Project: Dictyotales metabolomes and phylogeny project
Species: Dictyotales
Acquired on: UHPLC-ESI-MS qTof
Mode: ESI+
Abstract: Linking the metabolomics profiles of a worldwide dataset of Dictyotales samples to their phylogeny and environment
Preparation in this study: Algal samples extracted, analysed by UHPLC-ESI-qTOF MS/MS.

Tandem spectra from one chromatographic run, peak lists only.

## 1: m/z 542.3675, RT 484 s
productMz = np.array([137.0957, 144.0994, 161.1368, 200.1291, 209.1991, 218.1426, 236.1483, 246.0932, 261.2259, 262.2402, 289.2137, 289.2241, 503.8348, 524.3564, 524.3696, 525.3692, 525.3898, 542.3745])
height = np.array([7, 14, 6, 7, 8, 6, 37, 6, 7, 6, 7, 7, 6, 39, 50, 18, 10, 100])

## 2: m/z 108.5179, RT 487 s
productMz = np.array([47.0121, 55.0151, 56.9351, 57.9345, 69.0427, 74.9353, 81.9402, 86.0052, 87.0044, 90.9496, 96.0092, 97.0093, 97.0302, 98.9979, 102.9547, 103.9694, 106.0137, 106.9640])
height = np.array([10, 9, 7, 8, 6, 6, 14, 9, 100, 19, 18, 37, 7, 14, 9, 6, 17, 16])

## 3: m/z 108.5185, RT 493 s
productMz = np.array([57.9352, 68.9953, 72.9357, 74.9967, 78.0014, 80.0604, 86.0054, 87.0052, 88.9514, 90.9481, 91.0519, 91.9504, 96.0097, 97.0107, 99.9482, 106.0156, 106.9682, 106.9780])
height = np.array([14, 8, 8, 13, 13, 10, 7, 100, 11, 19, 8, 11, 68, 31, 20, 11, 12, 11])

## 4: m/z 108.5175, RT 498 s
productMz = np.array([55.9334, 56.9657, 57.9345, 68.9941, 72.9374, 81.9380, 86.0039, 87.0042, 89.9403, 90.9476, 93.9602, 96.0088, 97.0114, 99.9472, 101.9557, 106.0146, 106.9663, 107.0165])
height = np.array([7, 10, 7, 7, 8, 12, 6, 100, 7, 17, 19, 18, 42, 18, 18, 13, 8, 9])

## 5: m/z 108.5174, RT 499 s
productMz = np.array([53.0405, 57.9161, 57.9345, 70.9427, 72.9371, 77.0037, 82.0671, 85.0075, 86.0096, 87.0042, 90.9475, 91.0560, 96.0096, 97.0124, 99.9482, 100.9467, 106.0149, 106.9615])
height = np.array([7, 7, 11, 14, 10, 9, 8, 13, 9, 100, 17, 6, 29, 18, 16, 9, 14, 7])

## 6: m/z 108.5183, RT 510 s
productMz = np.array([53.9381, 55.9334, 72.9364, 74.9979, 84.0162, 84.1061, 85.0084, 86.0068, 87.0044, 90.9479, 93.0581, 93.0643, 96.0098, 97.0089, 97.0290, 99.9494, 106.0144, 106.9620])
height = np.array([5, 9, 12, 9, 8, 11, 9, 8, 100, 21, 5, 7, 27, 16, 8, 19, 12, 7])

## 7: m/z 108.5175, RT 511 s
productMz = np.array([54.0401, 56.9400, 57.9347, 72.9363, 81.9362, 86.0064, 87.0038, 88.0058, 90.9463, 96.0093, 96.0203, 96.9510, 96.9639, 97.0023, 97.0096, 99.9491, 106.0147, 106.9648])
height = np.array([7, 7, 20, 19, 5, 11, 100, 6, 22, 43, 9, 7, 10, 6, 48, 19, 18, 6])

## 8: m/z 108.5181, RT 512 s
productMz = np.array([55.0424, 56.9647, 57.9344, 72.9394, 81.9349, 84.9451, 86.0044, 87.0044, 90.9469, 90.9544, 93.9580, 96.0091, 97.0103, 99.9473, 100.9500, 105.0675, 106.0161, 106.9607])
height = np.array([7, 8, 13, 13, 7, 7, 6, 100, 18, 11, 9, 38, 23, 8, 7, 6, 14, 8])

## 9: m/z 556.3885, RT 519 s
productMz = np.array([144.1011, 162.1142, 236.1493, 289.2150, 524.3577, 525.3658, 526.3672, 526.3854, 556.3833])
height = np.array([6, 3, 12, 7, 100, 31, 7, 4, 8])

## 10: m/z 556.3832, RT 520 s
productMz = np.array([144.1045, 236.1472, 289.2137, 524.3573, 525.3637, 525.3681, 525.4021, 526.3643, 526.3823, 556.3893])
height = np.array([3, 11, 5, 100, 26, 28, 5, 7, 5, 9])

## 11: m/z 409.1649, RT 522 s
productMz = np.array([84.0416, 111.0460, 120.0982, 121.1008, 188.0280, 194.9678, 210.1931, 215.1584, 237.1449, 239.1150, 249.1346, 278.1216, 353.1448, 364.2522, 372.2662, 373.1595, 391.2352, 409.1646])
height = np.array([6, 10, 4, 12, 5, 5, 9, 5, 5, 6, 14, 8, 7, 5, 5, 4, 5, 100])

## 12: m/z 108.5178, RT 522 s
productMz = np.array([55.9328, 56.9640, 57.9330, 70.0416, 71.9311, 72.9369, 81.0694, 83.9398, 86.8627, 87.0040, 88.0057, 90.9475, 93.0578, 96.0094, 97.0095, 102.9579, 106.0159, 106.9567])
height = np.array([14, 9, 12, 13, 6, 20, 6, 6, 6, 100, 17, 26, 7, 53, 56, 13, 13, 5])

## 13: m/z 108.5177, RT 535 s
productMz = np.array([52.0165, 57.9354, 72.9378, 75.9991, 81.9370, 86.0074, 87.0039, 88.0241, 89.9387, 90.9487, 95.0503, 96.0080, 97.0108, 97.0295, 99.9481, 106.0162, 106.9654])
height = np.array([7, 13, 12, 7, 6, 19, 100, 16, 6, 25, 5, 26, 38, 7, 15, 14, 8])

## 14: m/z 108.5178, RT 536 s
productMz = np.array([55.9357, 56.9637, 57.9335, 72.9376, 74.9359, 77.9990, 87.0035, 87.1029, 90.9498, 90.9628, 96.0096, 97.0098, 97.0315, 99.9507, 102.9563, 106.0165, 106.9627])
height = np.array([6, 7, 13, 13, 6, 44, 100, 7, 23, 7, 20, 50, 13, 14, 7, 34, 8])

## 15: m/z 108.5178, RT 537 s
productMz = np.array([54.9369, 55.9340, 56.9651, 67.0281, 72.9353, 81.9378, 86.0067, 87.0044, 88.0045, 90.9471, 91.0570, 96.0101, 97.0094, 98.9618, 99.9470, 105.0146, 106.0153, 106.9631])
height = np.array([6, 32, 8, 6, 20, 13, 11, 100, 6, 20, 18, 58, 65, 8, 22, 8, 25, 25])

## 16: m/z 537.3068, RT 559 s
productMz = np.array([135.0594, 140.0662, 140.0723, 145.0529, 147.1140, 161.1222, 161.1365, 203.0513, 259.0747, 339.1921, 347.1702, 374.3277, 426.0110, 426.9838, 476.2985, 520.2665, 535.3256, 537.3092])
height = np.array([3, 6, 5, 3, 3, 5, 4, 3, 6, 5, 4, 6, 3, 6, 3, 3, 4, 100])

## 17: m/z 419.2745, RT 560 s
productMz = np.array([83.0103, 123.1189, 181.0507, 199.0934, 200.0974, 249.1447, 250.1601, 267.1618, 295.2011, 319.1857, 320.1955, 387.2517, 388.2567, 401.2683, 401.2864, 402.2838, 403.2811, 419.2807])
height = np.array([10, 11, 12, 100, 14, 34, 12, 32, 14, 85, 21, 46, 23, 43, 20, 15, 12, 33])

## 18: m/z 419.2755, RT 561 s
productMz = np.array([83.0103, 199.0939, 214.0773, 249.1440, 249.1633, 267.1542, 267.1676, 271.2504, 279.1581, 319.1888, 319.1980, 320.1880, 320.2050, 387.2450, 387.2666, 401.2687, 401.2859, 419.2720])
height = np.array([21, 95, 24, 17, 15, 24, 23, 15, 16, 92, 100, 29, 19, 20, 34, 37, 40, 61])

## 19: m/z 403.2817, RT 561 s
productMz = np.array([109.1010, 113.0209, 139.0367, 157.1060, 235.1508, 263.1117, 267.1396, 281.1855, 311.0385, 333.2178, 342.2350, 343.2440, 344.1960, 355.1990, 359.2451, 401.2862, 401.2980, 403.2829])
height = np.array([4, 3, 4, 4, 3, 3, 3, 3, 4, 5, 3, 3, 3, 4, 3, 4, 4, 100])

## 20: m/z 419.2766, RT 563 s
productMz = np.array([83.0095, 113.0196, 177.1339, 182.0900, 199.0946, 214.0809, 220.1219, 249.1531, 263.1672, 305.2068, 319.1867, 339.9631, 387.2516, 388.2625, 401.2592, 401.2731, 401.2971, 419.2771])
height = np.array([14, 15, 12, 14, 62, 16, 14, 37, 20, 12, 100, 22, 16, 16, 39, 19, 13, 48])

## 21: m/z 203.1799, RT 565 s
productMz = np.array([79.0537, 81.0699, 91.0545, 93.0688, 95.0850, 105.0702, 107.0859, 109.1003, 117.0695, 119.0850, 121.1018, 133.1005, 145.1014, 147.1167, 148.1230, 160.1236, 161.1342, 203.1816])
height = np.array([21, 34, 60, 27, 41, 100, 32, 47, 22, 79, 23, 45, 61, 83, 23, 18, 34, 54])

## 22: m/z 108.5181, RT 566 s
productMz = np.array([53.9381, 55.9334, 57.9352, 65.0401, 72.9364, 86.0058, 87.0033, 88.0060, 90.9031, 90.9482, 91.9474, 96.0095, 97.0098, 97.9878, 98.9401, 99.9486, 106.0158, 106.0658])
height = np.array([9, 12, 37, 8, 18, 17, 35, 10, 12, 25, 7, 48, 100, 8, 8, 25, 21, 17])

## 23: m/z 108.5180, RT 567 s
productMz = np.array([55.9342, 57.9341, 72.9380, 87.0040, 88.0049, 88.9533, 90.9476, 91.0527, 93.0581, 94.0152, 96.0100, 97.0104, 97.9347, 99.0616, 99.9466, 100.0235, 106.0178, 106.9661])
height = np.array([12, 36, 24, 100, 7, 7, 28, 8, 8, 25, 43, 69, 7, 14, 9, 11, 21, 8])

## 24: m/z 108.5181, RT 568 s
productMz = np.array([57.9344, 67.0516, 72.9377, 78.9980, 86.0274, 87.0039, 88.0046, 88.9526, 90.9462, 90.9528, 91.0532, 94.0117, 96.0105, 97.0095, 99.9510, 101.9436, 105.0170, 106.0146])
height = np.array([11, 5, 15, 9, 17, 100, 11, 6, 13, 11, 7, 7, 38, 94, 8, 10, 9, 41])

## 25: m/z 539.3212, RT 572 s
productMz = np.array([119.0856, 123.0483, 197.1328, 203.0534, 259.0708, 269.2453, 283.2727, 283.2836, 287.2450, 291.1577, 310.6649, 333.0372, 377.2745, 403.0649, 481.5656, 489.2894, 537.3276, 539.3189])
height = np.array([3, 3, 3, 4, 2, 3, 3, 3, 3, 2, 4, 3, 2, 3, 4, 3, 3, 100])

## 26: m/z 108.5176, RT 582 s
productMz = np.array([57.9335, 68.0562, 72.9371, 72.9416, 78.0007, 79.0553, 86.0060, 87.0035, 88.0034, 88.9497, 90.9482, 95.0103, 96.0105, 97.0102, 98.9583, 99.9461, 106.0140, 106.9643])
height = np.array([23, 17, 12, 23, 10, 17, 10, 100, 9, 8, 29, 8, 46, 50, 20, 10, 18, 8])

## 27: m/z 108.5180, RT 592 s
productMz = np.array([56.9644, 57.9352, 72.9367, 75.9449, 81.0750, 81.0874, 86.0061, 87.0039, 88.9512, 90.9479, 91.0573, 93.9426, 96.0098, 97.0096, 99.9464, 105.0097, 106.0151, 106.9610])
height = np.array([16, 47, 13, 15, 32, 14, 31, 49, 15, 53, 23, 14, 66, 100, 18, 15, 53, 10])

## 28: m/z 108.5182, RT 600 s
productMz = np.array([55.9342, 56.9647, 57.9356, 65.0371, 72.9354, 74.9979, 87.0044, 88.0048, 90.9454, 90.9510, 91.0546, 94.0455, 96.0096, 97.0099, 98.0102, 98.9500, 99.9518, 106.0133])
height = np.array([17, 34, 23, 10, 13, 10, 100, 9, 11, 13, 10, 39, 52, 49, 7, 7, 20, 9])

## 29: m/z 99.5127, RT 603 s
productMz = np.array([57.0427, 57.9380, 58.0641, 72.9362, 74.0826, 74.9767, 88.0223, 90.9473, 92.0854, 93.9546, 95.0183, 97.0091])
height = np.array([25, 52, 100, 13, 39, 13, 57, 70, 26, 30, 20, 17])

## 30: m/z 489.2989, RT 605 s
productMz = np.array([155.0088, 183.0855, 201.0847, 203.1776, 257.9853, 262.2336, 283.0442, 284.0572, 293.1488, 293.1796, 294.1570, 306.9512, 307.1644, 307.1812, 308.1786, 335.2539, 459.3299, 489.2965])
height = np.array([8, 6, 7, 7, 6, 6, 6, 9, 100, 9, 26, 5, 6, 8, 12, 6, 9, 95])
